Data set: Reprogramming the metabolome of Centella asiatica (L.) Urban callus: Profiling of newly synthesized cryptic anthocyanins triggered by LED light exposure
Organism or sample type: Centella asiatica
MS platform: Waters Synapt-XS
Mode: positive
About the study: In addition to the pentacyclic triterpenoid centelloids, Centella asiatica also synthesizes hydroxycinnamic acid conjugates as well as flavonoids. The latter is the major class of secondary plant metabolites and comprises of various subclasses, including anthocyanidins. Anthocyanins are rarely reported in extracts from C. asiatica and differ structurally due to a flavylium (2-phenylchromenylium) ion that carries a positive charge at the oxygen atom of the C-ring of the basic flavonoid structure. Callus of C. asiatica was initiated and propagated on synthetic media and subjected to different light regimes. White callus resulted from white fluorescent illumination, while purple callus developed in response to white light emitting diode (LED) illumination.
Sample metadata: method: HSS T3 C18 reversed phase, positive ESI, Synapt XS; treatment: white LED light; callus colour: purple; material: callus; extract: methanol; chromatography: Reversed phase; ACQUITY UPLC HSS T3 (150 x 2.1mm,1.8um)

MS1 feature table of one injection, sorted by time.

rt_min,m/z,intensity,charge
0.08,199.199,2.2e2,-
0.10,186.968,2.3e2,-
0.11,183.000,3.6e2,-
0.11,354.306,2.2e2,-
0.14,194.132,2.8e2,-
0.16,224.142,2.8e2,-
0.21,354.308,2.2e2,-
0.21,191.007,2.4e2,-
0.23,279.178,2.5e2,-
0.24,280.113,3.9e2,-
0.25,280.117,3.8e2,-
0.26,354.313,2.3e2,-
0.29,224.145,3.8e2,-
0.30,187.140,3.0e2,-
0.34,194.132,2.3e2,-
0.34,171.164,3.0e2,-
0.34,191.010,2.4e2,-
0.35,224.146,3.6e2,-
0.40,280.117,4.6e2,-
0.40,280.120,3.8e2,-
0.40,191.006,2.5e2,-
0.42,174.141,2.3e2,-
0.46,279.175,2.5e2,-
0.55,200.003,6.5e2,-
0.56,279.177,2.5e2,-
0.57,187.140,2.8e2,-
0.58,187.140,3.0e2,-
0.58,174.142,2.3e2,-
0.59,224.144,2.9e2,-
0.60,194.133,2.3e2,-
0.66,309.997,6.2e2,-
0.66,311.995,4.4e2,-
0.66,304.989,3.7e2,-
0.66,209.052,3.0e2,-
0.66,154.014,2.4e2,-
0.66,227.004,4.0e2,-
0.66,410.977,2.5e2,-
0.66,380.027,2.4e2,-
0.67,309.994,5.9e2,-
0.67,259.992,5.6e2,-
0.67,395.993,3.4e2,-
0.67,272.970,2.2e2,-
0.67,190.995,3.4e2,-
0.67,330.014,2.9e2,-
0.67,337.997,2.6e2,-
0.67,337.983,2.1e2,-
0.67,328.008,6.1e2,-
0.67,168.126,5.2e2,-
0.67,295.992,4.7e2,-
0.67,219.001,4.0e2,-
0.67,381.023,2.5e2,-
0.67,358.004,2.2e2,-
0.68,237.038,4.5e2,-
0.68,357.008,2.4e2,-
0.68,379.022,3.9e2,-
0.68,310.997,3.8e2,-
0.69,329.011,2.8e2,-
0.69,373.991,2.8e2,-
0.69,138.037,2.6e2,-
0.69,239.036,2.2e2,-
0.69,169.058,6.6e2,-
0.69,171.018,3.5e2,-
0.69,285.011,3.4e2,-
0.69,251.179,2.7e2,-
0.69,351.031,2.4e2,-
0.69,213.035,2.3e2,-
0.69,400.965,2.3e2,-
0.69,171.059,2.2e2,-
0.69,322.043,2.2e2,-
0.70,371.984,6.5e2,-
0.70,410.982,5.6e2,-
0.70,216.965,5.2e2,-
0.70,483.931,3.4e2,-
0.70,354.971,3.3e2,-
0.70,144.007,3.3e2,-
0.70,373.982,3.2e2,-
0.70,372.986,2.9e2,-
0.70,299.022,2.5e2,-
0.70,355.963,2.4e2,-
0.70,353.969,7.2e2,-
0.70,154.016,5.9e2,-
0.71,369.950,6.3e2,-
0.71,272.973,4.4e2,-
0.71,154.048,4.3e2,-
0.71,234.979,4.2e2,-
0.71,325.976,3.6e2,-
0.71,297.988,3.3e2,-
0.71,308.971,2.2e2,-
0.71,304.985,5.7e2,-
0.71,387.968,3.6e2,-
0.71,140.971,4.4e2,-
0.71,254.955,2.8e2,-
0.71,284.018,2.7e2,-
0.71,308.982,2.5e2,-
0.71,229.170,2.4e2,-
0.72,192.992,3.1e2,-
0.72,249.155,2.4e2,-
0.72,231.083,5.7e2,-
0.72,190.994,5.2e2,-
0.72,130.095,3.4e2,-
0.72,149.962,2.9e2,-
0.73,243.114,5.6e2,-
0.73,224.068,5.5e2,-
0.73,277.103,2.8e2,-
0.73,161.142,2.5e2,-
0.73,203.238,2.3e2,-
0.73,281.071,5.7e2,-
0.73,317.074,2.6e2,-
0.74,236.924,4.2e2,-
0.74,252.898,3.6e2,-
0.74,185.083,2.8e2,-
0.74,322.890,2.5e2,-
0.74,409.194,2.5e2,-
0.74,516.993,2.2e2,-
0.74,320.892,6.9e2,-
0.74,207.066,5.2e2,-
0.74,102.062,5.0e2,-
0.74,420.990,3.4e2,-
0.74,178.073,2.5e2,-
0.74,166.083,2.4e2,-
0.74,387.215,2.2e2,-
0.74,225.043,2.2e2,-
0.74,403.011,6.6e2,-
0.74,336.869,3.6e2,-
0.74,307.008,3.6e2,-
0.74,292.223,2.6e2,-
0.74,404.862,2.2e2,-
0.75,252.052,5.3e2,-
0.75,610.759,5.2e2,-
0.75,390.976,4.9e2,-
0.75,375.001,4.5e2,-
0.75,570.948,4.0e2,-
0.75,337.017,3.8e2,-
0.75,486.978,3.5e2,-
0.75,399.940,3.2e2,-
0.75,554.969,3.0e2,-
0.75,375.243,2.8e2,-
0.75,196.060,2.7e2,-
0.75,586.914,2.6e2,-
0.75,291.036,2.6e2,-
0.75,626.905,2.5e2,-
0.75,542.931,2.4e2,-
0.75,387.031,2.2e2,-
0.75,246.200,4.1e2,-
0.75,494.842,2.4e2,-
0.76,215.090,4.6e2,-
0.76,260.917,2.4e2,-
0.76,298.822,5.2e2,-
0.76,315.974,3.3e2,-
0.76,432.806,3.0e2,-
0.76,464.761,7.7e2,-
0.76,280.852,7.1e2,-
0.76,548.730,5.3e2,-
0.76,532.757,5.0e2,-
0.76,450.785,3.6e2,-
0.76,366.818,3.4e2,-
0.76,192.924,2.7e2,-
0.76,702.696,2.6e2,-
0.76,618.718,2.3e2,-
0.77,502.957,4.0e2,-
0.77,700.693,3.4e2,-
0.77,175.159,3.0e2,-
0.77,600.746,2.6e2,-
0.77,534.753,3.0e2,-
0.77,512.824,2.6e2,-
0.77,696.746,2.3e2,-
0.77,376.835,7.6e2,-
0.77,342.887,6.8e2,-
0.77,294.866,5.0e2,-
0.77,594.796,4.8e2,-
0.77,612.762,4.4e2,-
0.77,628.734,3.8e2,-
0.77,502.950,3.3e2,-
0.77,678.767,3.1e2,-
0.77,428.854,2.8e2,-
0.77,710.707,2.6e2,-
0.77,410.878,2.6e2,-
0.77,712.714,2.4e2,-
0.77,778.706,2.2e2,-
0.78,610.767,7.5e2,-
0.78,360.861,6.1e2,-
0.78,696.734,3.4e2,-
0.78,778.690,2.5e2,-
0.78,684.734,2.5e2,-
0.78,196.064,2.4e2,-
0.78,670.893,2.4e2,-
0.78,550.734,3.7e2,-
0.78,534.763,3.4e2,-
0.78,516.791,2.9e2,-
0.78,800.645,2.5e2,-
0.78,570.940,2.4e2,-
0.78,596.781,2.3e2,-
0.78,462.804,2.1e2,-
0.79,280.859,7.4e2,-
0.79,382.797,6.2e2,-
0.79,616.728,6.1e2,-
0.79,632.707,4.9e2,-
0.79,466.770,3.9e2,-
0.79,716.668,3.2e2,-
0.79,618.727,2.8e2,-
